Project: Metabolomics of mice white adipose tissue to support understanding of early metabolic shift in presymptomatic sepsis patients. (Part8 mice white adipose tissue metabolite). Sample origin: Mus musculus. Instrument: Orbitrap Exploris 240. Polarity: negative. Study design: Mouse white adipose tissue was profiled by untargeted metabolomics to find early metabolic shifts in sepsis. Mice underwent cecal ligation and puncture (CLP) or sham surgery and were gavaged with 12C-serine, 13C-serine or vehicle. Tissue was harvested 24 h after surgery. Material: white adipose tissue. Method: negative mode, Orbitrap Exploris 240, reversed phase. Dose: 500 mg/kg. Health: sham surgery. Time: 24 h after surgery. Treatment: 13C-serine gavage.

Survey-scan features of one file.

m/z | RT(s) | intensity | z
232.931 | 331 | 2.5e5 | -
447.177 | 331 | 2.2e5 | -
154.089 | 331 | 2.1e5 | -
171.116 | 331 | 2.1e5 | -
513.163 | 331 | 2.0e5 | -
309.113 | 331 | 1.9e5 | 1
588.344 | 331 | 1.8e5 | -
382.011 | 331 | 1.7e5 | -
616.290 | 331 | 1.6e5 | -
394.162 | 331 | 1.5e5 | -
360.177 | 331 | 1.5e5 | -
180.034 | 331 | 1.5e5 | -
188.941 | 331 | 1.4e5 | -
437.144 | 331 | 1.2e5 | -
157.931 | 331 | 1.0e5 | -
443.180 | 331 | 1.0e5 | -
591.107 | 331 | 9.9e4 | -
229.937 | 331 | 9.6e4 | -
460.214 | 331 | 9.3e4 | -
185.947 | 331 | 9.3e4 | -
716.077 | 331 | 8.5e4 | -
316.057 | 331 | 8.4e4 | -
143.952 | 331 | 7.7e4 | -
302.080 | 331 | 6.5e4 | -
301.152 | 331 | 6.1e4 | -
449.172 | 331 | 5.8e4 | -
189.940 | 331 | 5.8e4 | -
503.101 | 332 | 2.2e5 | 1
267.079 | 332 | 1.9e5 | -
125.036 | 332 | 1.9e5 | -
357.226 | 332 | 1.6e5 | -
357.052 | 332 | 1.6e5 | -
489.167 | 332 | 1.5e5 | -
357.214 | 332 | 1.0e5 | -
639.246 | 332 | 9.9e4 | -
331.115 | 332 | 9.9e4 | -
316.151 | 332 | 9.0e4 | -
300.066 | 332 | 8.3e4 | -
242.081 | 332 | 8.3e4 | -
467.124 | 332 | 8.1e4 | -
511.134 | 332 | 7.4e4 | -
321.067 | 332 | 5.8e4 | -
405.073 | 332 | 5.5e4 | -
365.948 | 333 | 1.7e5 | -
377.973 | 333 | 1.7e5 | -
399.083 | 333 | 1.4e5 | -
512.122 | 333 | 1.2e5 | -
367.945 | 333 | 1.2e5 | -
329.057 | 333 | 1.1e5 | -
384.010 | 333 | 7.6e4 | -
316.038 | 333 | 6.1e4 | -
320.173 | 333 | 3.5e5 | -
609.247 | 333 | 1.8e5 | -
435.111 | 333 | 1.2e5 | -
495.050 | 333 | 1.1e5 | -
550.111 | 333 | 1.1e5 | -
434.123 | 333 | 7.8e4 | -
481.117 | 333 | 5.2e4 | -
555.192 | 334 | 2.4e5 | -
274.141 | 334 | 1.6e5 | -
406.162 | 334 | 1.4e5 | -
453.170 | 334 | 1.4e5 | -
392.128 | 334 | 1.4e5 | -
427.097 | 334 | 9.3e4 | -
955.939 | 334 | 8.5e4 | -
294.030 | 334 | 6.8e4 | -
419.047 | 335 | 3.9e5 | -
418.039 | 335 | 3.4e5 | -
467.933 | 335 | 3.2e5 | 1
795.365 | 335 | 2.5e5 | 1
426.072 | 335 | 2.3e5 | 1
318.010 | 335 | 2.2e5 | -
147.045 | 335 | 2.2e5 | -
496.055 | 335 | 2.0e5 | -
302.172 | 335 | 2.0e5 | -
351.005 | 335 | 1.9e5 | -
497.063 | 335 | 1.8e5 | -
254.976 | 335 | 1.4e5 | -
312.951 | 335 | 1.4e5 | -
421.043 | 335 | 1.3e5 | -
431.076 | 335 | 1.1e5 | -
420.035 | 335 | 1.1e5 | -
253.968 | 335 | 9.8e4 | -
472.078 | 335 | 9.7e4 | -
374.049 | 335 | 9.4e4 | -
280.041 | 335 | 9.1e4 | -
575.006 | 335 | 7.8e4 | -
421.927 | 335 | 7.7e4 | -
297.978 | 335 | 7.5e4 | -
308.007 | 335 | 7.3e4 | -
316.963 | 335 | 7.3e4 | -
232.059 | 335 | 7.1e4 | -
297.939 | 335 | 6.3e4 | -
441.045 | 335 | 6.1e4 | -
797.864 | 335 | 5.6e4 | -
293.938 | 335 | 5.4e4 | -
282.007 | 335 | 5.4e4 | -
542.061 | 335 | 3.2e5 | 1
299.063 | 335 | 1.7e5 | -
322.980 | 335 | 1.4e5 | -
